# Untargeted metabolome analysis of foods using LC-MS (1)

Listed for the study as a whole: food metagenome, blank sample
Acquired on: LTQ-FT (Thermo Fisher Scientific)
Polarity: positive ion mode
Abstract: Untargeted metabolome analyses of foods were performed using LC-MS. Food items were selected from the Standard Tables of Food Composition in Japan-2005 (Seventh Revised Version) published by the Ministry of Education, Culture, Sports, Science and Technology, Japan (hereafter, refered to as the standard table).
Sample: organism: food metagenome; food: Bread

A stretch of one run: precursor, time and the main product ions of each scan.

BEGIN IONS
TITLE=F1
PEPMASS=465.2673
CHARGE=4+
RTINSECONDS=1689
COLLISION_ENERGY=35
456.8160 100
589.2197 88
590.1100 17
538.5033 15
454.6830 12
452.3805 12
451.4373 12
539.4256 12
645.6341 9
439.4360 7
580.5568 7
450.0634 7
585.7443 7
386.9903 6
744.9370 6
578.7901 6
324.4869 6
579.8037 6
576.6743 6
327.7899 6
444.1701 6
533.5222 5
344.0782 5
447.2742 5
448.3155 4
433.0371 4
436.5626 4
457.5738 4
494.2641 4
682.5663 3
621.2974 3
635.6171 3
741.6724 3
699.4186 3
365.9239 3
540.1712 3
END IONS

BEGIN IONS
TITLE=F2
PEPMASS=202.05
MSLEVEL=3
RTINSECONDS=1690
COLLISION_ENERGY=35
183.9718 100
173.9634 11
141.9964 11
115.9104 9
166.0602 9
156.1016 5
124.0284 5
99.9777 3
97.9334 2
END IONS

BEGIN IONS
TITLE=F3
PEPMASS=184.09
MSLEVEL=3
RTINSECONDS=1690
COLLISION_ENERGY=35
141.9051 100
165.9467 33
124.0359 23
156.0106 8
84.5581 3
86.0106 2
END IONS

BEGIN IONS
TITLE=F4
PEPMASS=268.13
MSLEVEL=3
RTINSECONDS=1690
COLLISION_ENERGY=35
212.1469 100
252.2723 11
END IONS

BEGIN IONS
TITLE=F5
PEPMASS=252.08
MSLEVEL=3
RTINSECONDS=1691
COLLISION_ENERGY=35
234.1064 100
206.0841 34
162.1335 23
136.0145 16
192.0495 6
188.0946 3
END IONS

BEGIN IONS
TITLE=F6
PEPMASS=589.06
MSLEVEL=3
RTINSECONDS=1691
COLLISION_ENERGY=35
566.9395 100
558.7222 34
413.2344 29
568.1193 18
484.5717 15
563.2436 15
580.1193 15
247.1740 12
408.7321 11
564.8896 11
571.6332 10
543.6870 10
345.3930 9
549.3233 9
361.2207 7
558.0516 7
462.6136 6
513.3207 4
240.2058 4
582.6542 3
446.3139 2
END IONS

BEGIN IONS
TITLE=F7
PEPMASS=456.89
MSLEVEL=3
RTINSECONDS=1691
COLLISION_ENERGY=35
448.1465 100
443.4670 76
375.3396 41
429.3745 40
449.5060 32
304.0139 24
310.8018 23
361.3234 18
319.3618 15
301.5734 13
137.2481 13
418.6921 13
432.2126 13
441.5947 12
429.9973 11
265.3192 11
424.2193 10
286.8504 10
424.9157 9
426.2227 6
344.5546 5
310.1400 4
END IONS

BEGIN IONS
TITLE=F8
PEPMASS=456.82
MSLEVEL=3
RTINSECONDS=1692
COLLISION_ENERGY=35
448.0840 100
449.7462 94
441.5616 65
444.0639 59
381.4116 41
448.7698 37
430.7332 29
181.3512 28
440.1207 23
434.7473 22
278.1929 20
445.7396 20
380.0231 19
419.3775 12
315.7310 10
325.3604 8
438.3873 8
210.1650 6
383.4298 6
302.0059 6
362.5178 5
226.3651 5
END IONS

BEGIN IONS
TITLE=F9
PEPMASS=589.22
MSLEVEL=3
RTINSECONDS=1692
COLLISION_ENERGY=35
566.8692 100
567.7917 61
580.8491 49
573.7883 46
579.9504 41
521.6164 31
557.9426 20
355.8517 19
474.1207 15
517.5630 12
474.7972 11
175.2607 11
345.2875 9
301.5548 9
559.8405 5
END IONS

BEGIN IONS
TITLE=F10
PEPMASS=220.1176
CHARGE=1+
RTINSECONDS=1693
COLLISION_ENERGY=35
202.1012 100
184.0310 25
89.9236 18
174.1287 3
115.8757 2
END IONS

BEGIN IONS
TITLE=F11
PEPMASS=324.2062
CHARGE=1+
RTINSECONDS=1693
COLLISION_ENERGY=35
268.1582 100
212.0663 2
END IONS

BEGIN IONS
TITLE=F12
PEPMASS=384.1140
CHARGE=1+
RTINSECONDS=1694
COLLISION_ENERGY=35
252.0629 100
END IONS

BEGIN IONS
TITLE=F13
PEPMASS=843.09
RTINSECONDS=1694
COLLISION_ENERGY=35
533.3717 100
572.2130 76
828.5256 63
732.0193 50
840.7482 42
810.5794 40
END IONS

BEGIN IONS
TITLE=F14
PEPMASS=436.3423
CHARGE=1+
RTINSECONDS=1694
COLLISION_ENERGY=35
390.9510 100
337.2870 31
418.2537 29
404.2106 20
419.3273 19
420.1435 18
429.8788 15
319.3519 12
420.9739 12
400.0801 11
413.8336 10
307.2660 10
278.8478 9
410.1037 9
363.8915 9
344.1523 8
427.4504 6
383.1702 6
306.0955 6
361.2570 5
381.7880 5
257.2163 4
273.1662 4
320.3347 4
424.1911 4
272.2160 3
373.9975 3
247.8973 3
395.6805 3
274.1891 2
411.3198 2
301.2658 2
248.8751 2
243.0758 2
END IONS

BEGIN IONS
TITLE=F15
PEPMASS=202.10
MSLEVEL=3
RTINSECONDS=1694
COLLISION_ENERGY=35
183.9903 100
174.0387 14
115.8742 10
142.0077 9
166.0515 4
123.9938 3
155.9922 3
99.8286 2
END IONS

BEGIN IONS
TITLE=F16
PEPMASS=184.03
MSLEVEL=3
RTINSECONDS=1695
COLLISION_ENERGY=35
141.9506 100
166.0668 48
123.9889 25
155.9510 13
85.9172 8
111.8398 3
95.0921 2
END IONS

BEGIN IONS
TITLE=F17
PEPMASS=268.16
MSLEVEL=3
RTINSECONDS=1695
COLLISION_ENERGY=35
212.0750 100
252.2103 6
END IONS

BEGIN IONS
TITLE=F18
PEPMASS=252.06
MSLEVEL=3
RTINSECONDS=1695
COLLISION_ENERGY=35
234.0705 100
206.1420 51
162.0694 25
136.0853 15
192.0632 5
187.9798 5
END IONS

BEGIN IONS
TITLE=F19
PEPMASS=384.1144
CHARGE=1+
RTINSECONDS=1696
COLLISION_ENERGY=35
252.0886 100
353.3621 7
234.1450 2
END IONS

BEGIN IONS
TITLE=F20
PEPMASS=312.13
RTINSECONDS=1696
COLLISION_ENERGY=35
180.0368 100
294.1170 3
END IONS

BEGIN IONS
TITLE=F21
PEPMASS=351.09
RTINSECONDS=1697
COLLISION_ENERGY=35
344.1161 100
279.8920 91
337.0531 81
224.9770 46
334.3804 44
332.9974 43
315.0243 40
341.1149 38
327.0639 28
341.7683 25
345.3554 19
315.7119 10
274.8793 9
END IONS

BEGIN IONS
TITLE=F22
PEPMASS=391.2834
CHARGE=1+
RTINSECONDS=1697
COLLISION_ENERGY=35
149.0416 100
374.2566 57
279.7997 49
384.3629 35
332.0121 30
166.8901 21
382.4121 13
346.8850 10
149.8985 10
351.2037 10
369.9570 9
329.8364 8
385.8306 7
358.8528 6
301.0909 5
311.1409 5
353.8890 3
331.2772 3
333.2614 3
192.1337 3
266.2704 3
198.0433 2
273.2598 2
END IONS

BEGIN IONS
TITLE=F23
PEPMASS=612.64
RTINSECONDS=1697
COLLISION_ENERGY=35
574.6074 100
602.3041 64
599.9916 57
543.9797 54
552.0207 49
596.2510 49
576.8871 40
594.2211 36
408.2961 26
494.0658 22
534.1548 20
484.2267 18
595.0289 17
393.2350 17
547.1577 17
271.1465 17
444.8022 16
379.8315 13
465.1594 11
568.7074 11
428.5247 10
450.2000 9
334.1952 6
END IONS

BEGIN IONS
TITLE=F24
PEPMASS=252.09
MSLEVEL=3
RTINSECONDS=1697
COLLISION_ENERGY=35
234.1617 100
206.0296 49
135.9842 23
162.0369 17
192.0943 15
END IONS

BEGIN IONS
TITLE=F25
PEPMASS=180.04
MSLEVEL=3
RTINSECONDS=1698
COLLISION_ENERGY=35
137.0458 100
161.9223 25
134.8299 25
121.9691 16
149.2609 11
END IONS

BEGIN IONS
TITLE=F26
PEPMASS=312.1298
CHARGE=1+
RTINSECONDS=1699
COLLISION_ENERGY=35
180.0189 100
215.1994 2
294.1803 2
END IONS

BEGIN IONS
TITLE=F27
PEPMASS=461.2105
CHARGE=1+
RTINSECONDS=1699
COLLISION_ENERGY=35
242.1598 100
438.6877 31
443.1711 29
452.6983 26
429.1257 10
350.0580 9
412.9721 9
414.9560 8
404.0143 7
421.0538 7
341.2778 7
448.9897 7
434.7079 6
449.6517 6
446.0768 5
425.3777 5
363.9843 5
397.1336 4
423.1193 4
439.9348 4
398.9661 4
258.9720 4
437.0594 4
447.8696 3
335.2379 3
294.0931 3
424.6695 3
419.7860 2
417.2849 2
END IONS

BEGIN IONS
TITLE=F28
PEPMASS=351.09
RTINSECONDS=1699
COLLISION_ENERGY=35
332.9932 100
341.9062 47
318.7747 20
219.2245 14
258.2668 14
308.8839 13
342.8428 13
246.0642 10
314.9819 9
287.2018 7
303.2914 7
217.0005 7
90.0722 7
182.9311 6
264.2206 6
297.3364 6
269.1386 6
228.2398 5
227.0972 5
275.1574 5
275.7669 5
310.1286 4
237.8220 3
335.9449 3
126.8976 3
232.9193 3
196.9099 3
215.0598 3
189.1762 3
333.8825 3
177.0385 3
224.1198 2
END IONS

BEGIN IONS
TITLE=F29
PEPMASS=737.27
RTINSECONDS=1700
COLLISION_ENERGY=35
724.9397 100
694.1160 47
722.7239 42
710.3594 23
704.2437 22
719.5226 21
693.0455 21
647.3018 17
690.9385 14
569.0607 12
336.1617 10
465.0084 9
581.5344 7
689.1967 6
489.3680 6
493.3735 5
517.1947 5
541.4825 4
701.3115 4
638.6971 4
312.2397 3
END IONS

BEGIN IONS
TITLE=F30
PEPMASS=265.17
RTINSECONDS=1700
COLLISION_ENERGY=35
220.1360 100
247.0241 71
237.1330 54
219.1097 44
204.9880 30
238.1782 19
247.9359 18
192.0700 18
174.9861 17
216.8130 14
168.8839 13
196.8884 10
207.2156 10
222.2480 9
229.0519 7
232.8457 7
201.9272 5
203.9153 4
185.2002 4
194.0354 3
139.0376 3
86.9412 3
184.0320 3
223.9650 3
174.1285 3
166.1270 3
202.9595 2
191.0879 2
201.0844 2
END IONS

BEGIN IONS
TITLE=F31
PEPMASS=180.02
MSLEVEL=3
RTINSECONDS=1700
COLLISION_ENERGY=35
137.1270 100
134.9451 57
162.0253 45
121.0569 19
165.1249 8
109.7643 8
148.9903 6
END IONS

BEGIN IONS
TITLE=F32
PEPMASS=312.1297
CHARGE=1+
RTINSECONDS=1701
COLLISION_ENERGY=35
180.0203 100
END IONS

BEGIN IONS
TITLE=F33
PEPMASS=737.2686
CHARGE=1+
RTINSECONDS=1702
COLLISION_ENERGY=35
724.4698 100
690.5011 84
718.9913 75
728.0201 52
722.4305 41
689.1378 27
700.0073 23
621.3151 21
589.1458 19
458.3779 16
456.3356 14
610.8181 12
701.0817 10
683.7276 8
666.4382 8
557.1172 7
END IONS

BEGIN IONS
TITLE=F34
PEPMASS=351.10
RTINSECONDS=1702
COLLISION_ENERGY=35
333.2015 100
345.3357 75
318.9100 36
341.7888 35
328.0902 35
314.1647 25
225.0771 18
334.0600 17
335.7616 14
209.1619 13
126.8975 13
332.2052 13
304.9739 13
339.3902 12
203.9456 11
230.9296 11
303.7062 11
207.2041 9
237.0124 9
272.7155 9
331.3292 8
315.0311 8
260.9472 7
319.7850 6
279.0818 6
292.9556 5
224.1794 5
263.0475 3
END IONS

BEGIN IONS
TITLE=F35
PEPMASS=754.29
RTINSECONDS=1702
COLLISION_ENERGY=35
694.7733 100
735.5359 62
658.9784 49
691.8086 38
608.0133 36
674.0393 31
743.0100 12
696.0746 12
END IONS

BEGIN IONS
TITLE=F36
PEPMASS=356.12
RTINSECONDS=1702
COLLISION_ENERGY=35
224.0857 100
338.1155 9
343.8147 3
325.8280 2
END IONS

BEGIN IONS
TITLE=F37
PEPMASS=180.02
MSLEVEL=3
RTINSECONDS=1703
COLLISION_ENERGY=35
137.0165 100
134.9749 54
162.0414 53
165.1434 16
109.7527 12
151.2186 5
141.3597 5
152.9581 4
END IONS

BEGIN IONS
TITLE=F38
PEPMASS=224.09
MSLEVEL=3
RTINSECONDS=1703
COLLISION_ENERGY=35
178.0164 100
205.9414 6
END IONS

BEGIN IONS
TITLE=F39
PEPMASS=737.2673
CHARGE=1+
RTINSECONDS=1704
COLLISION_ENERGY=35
673.9116 100
END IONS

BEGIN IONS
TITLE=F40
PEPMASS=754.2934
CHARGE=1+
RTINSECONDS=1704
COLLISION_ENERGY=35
740.7111 100
731.8010 75
739.2659 69
742.8026 61
737.8391 51
741.4580 50
546.1240 25
746.1905 20
730.1699 18
649.8444 16
663.0615 16
735.5597 16
719.4927 10
665.1628 10
680.1201 9
624.5712 8
326.1603 7
694.9276 7
726.9655 7
353.4021 6
594.3434 6
696.6428 5
479.3347 4
END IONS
